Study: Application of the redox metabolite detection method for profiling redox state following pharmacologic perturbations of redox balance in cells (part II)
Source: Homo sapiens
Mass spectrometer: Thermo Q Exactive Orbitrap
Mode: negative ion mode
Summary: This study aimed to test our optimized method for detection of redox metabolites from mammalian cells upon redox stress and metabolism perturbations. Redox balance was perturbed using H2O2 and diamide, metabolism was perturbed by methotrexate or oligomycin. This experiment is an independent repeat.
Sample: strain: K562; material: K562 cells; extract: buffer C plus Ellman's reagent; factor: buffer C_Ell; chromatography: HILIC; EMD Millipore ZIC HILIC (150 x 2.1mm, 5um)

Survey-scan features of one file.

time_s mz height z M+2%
542 309.916 5.0e5 1 15
542 544.087 7.1e4 - -
543 397.080 6.0e5 1 -
543 227.104 3.6e5 1 -
543 793.176 3.5e5 1 -
543 181.029 3.4e5 - -
543 331.052 3.3e5 - -
543 231.099 2.7e5 1 -
543 331.056 2.6e5 - -
543 381.032 2.3e5 1 -
543 342.060 2.0e5 - -
543 331.089 1.9e5 - -
543 193.024 1.9e5 - -
543 78.959 1.7e5 - -
543 130.999 1.7e5 - -
543 360.071 1.7e5 - -
543 347.026 1.6e5 1 -
543 129.092 1.6e5 - -
543 313.062 1.5e5 1 -
543 336.094 1.5e5 - -
543 277.033 1.4e5 - -
543 331.046 1.4e5 - -
543 88.012 1.4e5 - -
543 523.099 1.3e5 - -
543 261.062 1.2e5 - -
543 684.089 9.6e4 1 -
543 246.020 9.5e4 - -
543 380.048 9.0e4 1 -
543 853.141 8.9e4 - -
543 118.023 8.8e4 - -
543 398.059 8.7e4 1 -
543 538.083 8.4e4 - -
543 144.030 8.3e4 - -
543 159.030 7.9e4 - -
543 254.079 7.6e4 - -
543 426.938 7.0e4 - -
543 369.029 7.0e4 - -
543 229.959 6.8e4 - -
543 359.076 6.6e4 - -
543 277.944 6.6e4 - -
543 239.140 6.4e4 - -
543 135.045 6.2e4 - -
543 521.105 6.1e4 - -
543 331.105 6.0e4 - -
544 239.065 1.1e5 - -
545 383.048 1.1e6 1 -
545 288.076 1.0e6 1 5
545 401.058 4.2e5 - -
545 842.172 3.9e5 - -
545 282.029 2.5e5 - -
545 169.014 2.1e5 - -
545 321.047 1.7e5 - -
545 241.012 1.7e5 - -
545 283.265 1.7e5 - -
545 245.030 1.6e5 - -
545 493.125 1.5e5 1 -
545 287.017 1.4e5 - -
545 396.962 1.4e5 - -
545 336.105 1.3e5 1 -
545 576.032 1.3e5 1 14
545 854.137 1.2e5 - -
545 118.015 1.2e5 - -
545 357.047 1.2e5 - -
545 396.084 1.1e5 - -
545 88.988 1.1e5 - -
545 678.139 9.3e4 - -
545 202.029 9.2e4 - -
545 131.024 8.9e4 - -
545 562.037 8.7e4 - -
545 151.004 8.7e4 - -
545 385.147 8.6e4 - -
545 151.040 8.0e4 - -
545 395.065 7.0e4 - -
545 391.033 6.4e4 - -
545 431.105 6.0e4 - -
545 379.017 5.9e4 - -
545 484.056 5.7e4 - -
546 313.114 6.0e5 1 -
546 275.089 3.2e5 - -
546 663.152 2.0e5 1 23
546 662.606 1.2e5 - -
546 362.078 1.0e5 - -
546 665.112 8.7e4 - -
546 227.065 7.7e4 - -
546 402.166 7.5e4 - -
547 167.044 8.4e5 - -
547 363.075 5.7e5 1 -
547 122.033 3.5e5 - -
547 276.064 3.3e5 - -
547 316.035 3.0e5 - -
547 73.570 2.9e5 - -
547 257.078 2.6e5 - -
547 80.965 2.6e5 - -
547 994.188 2.6e5 - -
547 73.568 2.2e5 - -
547 235.122 1.7e5 - -
547 698.083 1.6e5 1 -
547 168.082 1.4e5 - -
547 305.052 1.0e5 - -
547 304.070 1.0e5 - -
547 300.120 1.0e5 - -
547 408.013 9.1e4 - -
547 305.065 8.6e4 - -
547 365.136 7.9e4 - -
547 323.063 7.2e4 - -
547 366.069 7.1e4 - -
547 413.040 6.8e4 - -
548 314.020 9.0e4 - -
548 390.049 9.0e4 - -
549 218.067 8.2e5 - -
549 146.059 7.7e5 - -
549 196.054 7.6e5 - -
549 382.064 4.3e5 - -
549 375.038 3.7e5 1 -
549 292.059 3.1e5 1 -
549 478.069 3.1e5 1 -
549 339.058 2.5e5 - -
549 121.041 2.4e5 - -
549 341.073 1.6e5 - -
549 349.042 1.6e5 - -
549 228.099 1.1e5 - -
549 381.111 1.0e5 - -
549 340.061 9.6e4 - -
549 254.034 9.0e4 - -
549 417.045 8.7e4 - -
549 249.150 7.9e4 - -
549 475.148 7.3e4 - -
549 374.054 6.9e4 - -
549 372.117 6.6e4 - -
549 371.066 6.4e4 - -
549 522.089 5.8e4 - -
550 529.086 1.3e5 - -
551 143.108 6.4e5 - -
551 109.041 5.6e5 - -
551 343.077 3.8e5 - -
551 395.969 3.4e5 - -
551 129.039 3.2e5 - -
551 102.020 2.6e5 - -
551 558.066 1.9e5 1 -
551 257.982 1.6e5 - -
551 500.054 1.4e5 - -
551 253.218 1.1e5 - -
551 396.019 1.0e5 - -
551 390.999 1.0e5 - -
551 259.057 9.8e4 - -
551 665.071 9.7e4 - -
551 264.161 9.3e4 - -
552 341.052 6.1e5 - -
553 369.058 2.4e5 - -
553 521.034 2.1e5 - -
553 626.065 2.0e5 - -
553 303.039 1.8e5 - -
553 393.049 1.7e5 - -
556 124.012 5.4e5 - -
556 220.179 4.5e5 - -
556 79.957 4.4e5 - -
556 471.106 3.5e5 - -
556 227.202 3.2e5 - -
556 458.082 3.0e5 - -
556 596.123 2.5e5 - -
557 646.052 7.7e4 - -
558 86.001 8.5e5 - -
558 457.090 6.0e5 - -
558 624.069 3.9e5 1 -
558 331.057 3.5e5 - -
558 341.110 3.4e5 - -
558 432.674 3.4e5 - -
558 501.048 3.3e5 1 -
560 351.080 6.9e5 - -
560 174.708 5.8e5 - -
560 351.035 5.3e5 - -
560 647.140 4.9e5 1 -
560 390.996 3.7e5 - -
561 682.133 7.9e4 - -
561 498.041 6.9e4 - -
562 88.040 1.0e6 - -
562 253.003 8.0e5 - -
563 354.065 1.5e5 - -
563 514.019 9.4e4 - -
564 350.050 5.4e5 - -
564 231.062 5.3e5 - -
564 255.233 4.1e5 - -
564 471.106 3.8e5 - -
564 372.032 3.4e5 - -
566 565.038 6.2e5 - -
566 393.014 5.1e5 - -
566 549.058 4.2e5 1 -
566 389.015 3.3e5 - -
567 603.085 1.7e5 1 16
567 234.992 5.7e4 - -
568 83.014 7.0e5 - -
568 154.999 4.7e5 - -
568 478.069 3.9e5 1 -
570 501.217 9.1e4 1 -
570 698.181 8.4e4 - -
570 520.036 8.3e4 - -
570 487.201 7.8e4 1 -
570 566.041 6.2e4 - -
571 334.071 2.7e5 - -
571 261.073 2.4e5 - -
571 389.004 2.3e5 - -
572 571.054 2.6e5 1 -
572 529.087 1.7e5 1 -
572 663.154 9.2e4 - -
572 685.138 5.7e4 - -
573 195.051 7.4e5 - -
573 182.009 6.6e5 - -
573 535.028 4.9e5 1 7
573 375.038 3.5e5 - -
573 386.066 2.8e5 1 -
573 225.100 2.6e5 - -
573 373.028 2.5e5 - -
573 80.965 2.5e5 - -
573 573.032 2.1e5 1 -
573 349.042 2.1e5 - -
573 393.049 2.1e5 - -
573 639.155 2.0e5 - -
573 256.237 1.5e5 - -
573 506.097 1.5e5 - -
573 421.227 1.4e5 - -
573 391.033 1.4e5 - -
573 335.096 1.4e5 - -
573 254.991 1.3e5 - -
573 515.233 1.3e5 - -
575 154.062 7.6e5 - -
575 138.020 4.4e5 - -
575 690.174 3.3e5 1 -
575 556.107 2.3e5 1 -
575 412.063 2.3e5 - -
575 88.004 1.8e5 - -
575 577.570 1.3e5 - -
575 247.046 1.3e5 - -
575 533.117 1.2e5 - -
575 392.052 1.1e5 - -
575 389.050 1.1e5 1 -
575 295.885 1.1e5 - -
575 251.052 1.1e5 - -
575 689.162 1.0e5 - -
575 382.101 8.9e4 - -
575 324.094 8.0e4 - -
576 483.106 4.0e5 1 -
576 396.999 1.7e5 1 -
577 341.052 9.4e5 1 -
577 119.035 2.7e5 - -
577 397.131 2.6e5 1 -
577 573.149 2.6e5 1 -
577 161.009 2.6e5 - -
577 113.036 1.8e5 - -
577 283.265 1.6e5 - -
577 229.959 1.6e5 - -
577 339.057 1.3e5 - -
577 245.056 1.1e5 - -
577 337.042 9.7e4 - -
577 346.057 8.6e4 - -
577 239.060 8.4e4 - -
577 223.028 8.1e4 - -
577 401.016 7.4e4 - -
577 236.031 7.1e4 - -
579 397.116 6.2e5 1 -
579 717.193 6.2e5 - -
579 287.102 4.5e5 1 -
579 900.260 3.9e5 - -
579 257.091 3.3e5 - -
579 110.985 2.3e5 - -
579 174.998 2.2e5 - -
579 220.033 1.7e5 - -
579 294.051 1.6e5 - -
579 309.019 1.5e5 - -
579 317.114 9.6e4 - -
579 366.068 9.5e4 - -
579 278.999 6.4e4 - -
579 257.982 6.1e4 - -
581 365.126 7.9e5 1 -
581 218.036 6.0e5 - -
581 167.035 6.0e5 - -
581 688.214 5.5e5 1 4
581 505.144 3.7e5 - -
581 307.074 3.7e5 - -
581 724.227 3.4e5 - -
581 123.993 3.4e5 - -
581 200.069 3.2e5 - -
581 514.138 3.0e5 - -
581 171.139 2.9e5 - -
581 344.061 2.4e5 1 -
581 306.051 2.3e5 - -
581 175.052 2.2e5 - -
581 445.092 1.8e5 - -
581 96.973 1.8e5 - -
581 277.057 1.6e5 - -
581 328.128 1.0e5 - -
581 335.017 8.2e4 - -
581 243.075 7.8e4 1 -
581 307.115 7.8e4 - -
581 222.039 7.8e4 - -
581 226.018 7.6e4 - -
581 394.053 6.9e4 - -
581 312.086 6.8e4 - -
581 470.169 6.6e4 - -
582 337.094 4.6e5 1 -
583 95.962 1.0e6 - -
583 174.049 9.1e5 - -
583 168.028 8.0e5 - -
583 143.108 6.8e5 - -
583 695.248 5.4e5 1 -
583 112.040 5.3e5 - -
583 152.060 5.2e5 - -
583 226.049 4.9e5 1 -
583 147.043 4.0e5 - -
583 871.282 3.6e5 - -
583 103.059 3.1e5 - -
583 98.974 3.0e5 - -
583 659.234 3.0e5 1 -
583 199.171 2.9e5 - -
583 228.065 2.8e5 - -
583 381.543 2.7e5 - -
583 233.155 1.8e5 - -
583 352.078 1.6e5 - -
583 359.095 1.5e5 - -
583 512.178 1.3e5 - -
583 229.060 1.2e5 - -
583 534.159 9.9e4 - -
583 245.039 9.9e4 - -
583 314.112 9.3e4 - -
583 343.076 8.9e4 - -
583 484.148 8.0e4 - -
583 331.046 8.0e4 - -
583 250.145 7.8e4 - -
583 449.108 6.3e4 - -
583 343.126 6.1e4 - -
583 527.127 6.0e4 - -
585 315.081 3.2e5 1 -
585 533.139 3.1e5 - -
586 156.030 9.2e5 - -
586 175.037 5.2e5 - -
586 114.056 3.7e5 - -
586 357.108 2.7e5 - -
586 351.094 2.6e5 1 -
586 322.079 1.9e5 1 -
586 171.103 1.7e5 - -
586 428.129 1.5e5 - -
586 72.993 1.3e5 - -
586 289.029 1.1e5 - -
586 374.087 1.0e5 - -
586 279.234 8.8e4 - -
586 667.216 8.4e4 - -
586 506.149 7.1e4 - -
586 515.142 6.8e4 - -
586 278.047 6.7e4 - -
586 338.073 6.6e4 - -
586 275.013 6.5e4 - -
588 131.083 8.1e5 - -
588 174.050 7.6e5 - -
588 351.076 5.6e5 - -
588 146.053 4.7e5 - -
588 281.249 2.6e5 - -
588 174.053 2.3e5 - -
588 87.045 2.0e5 - -
588 81.046 1.7e5 - -
588 197.007 1.5e5 - -
588 357.155 1.4e5 - -
588 212.003 1.2e5 - -
588 93.035 1.1e5 - -
588 242.080 9.8e4 - -
588 223.029 9.8e4 - -
588 305.051 7.6e4 - -
588 307.115 7.5e4 - -
588 456.087 7.5e4 - -
588 534.141 6.4e4 - -
588 286.920 6.2e4 - -
588 372.056 6.2e4 - -
589 481.542 1.2e5 2 -
590 300.049 1.9e5 - -
590 110.025 1.5e5 - -
590 343.092 1.4e5 - -
590 323.062 1.4e5 - -
590 74.991 1.2e5 - -
590 129.056 1.1e5 - -
590 284.054 7.0e4 - -
590 371.067 6.6e4 - -
590 454.572 5.8e4 - -
590 245.039 5.8e4 - -
592 412.065 4.6e5 1 -
592 160.062 4.0e5 - -
592 869.193 2.9e5 - -
592 459.066 2.6e5 1 -
592 286.051 1.9e5 - -
592 342.558 1.5e5 2 -
592 168.013 1.4e5 - -
592 190.036 1.3e5 - -
592 307.060 1.0e5 - -
592 628.073 1.0e5 - -
592 334.126 1.0e5 - -
592 205.529 9.5e4 - -
592 100.040 8.4e4 - -
592 254.078 7.6e4 - -
592 337.042 6.1e4 - -
593 491.129 9.3e4 - -
594 174.017 8.4e5 - -
594 267.072 6.4e5 1 -
594 197.057 4.6e5 - -
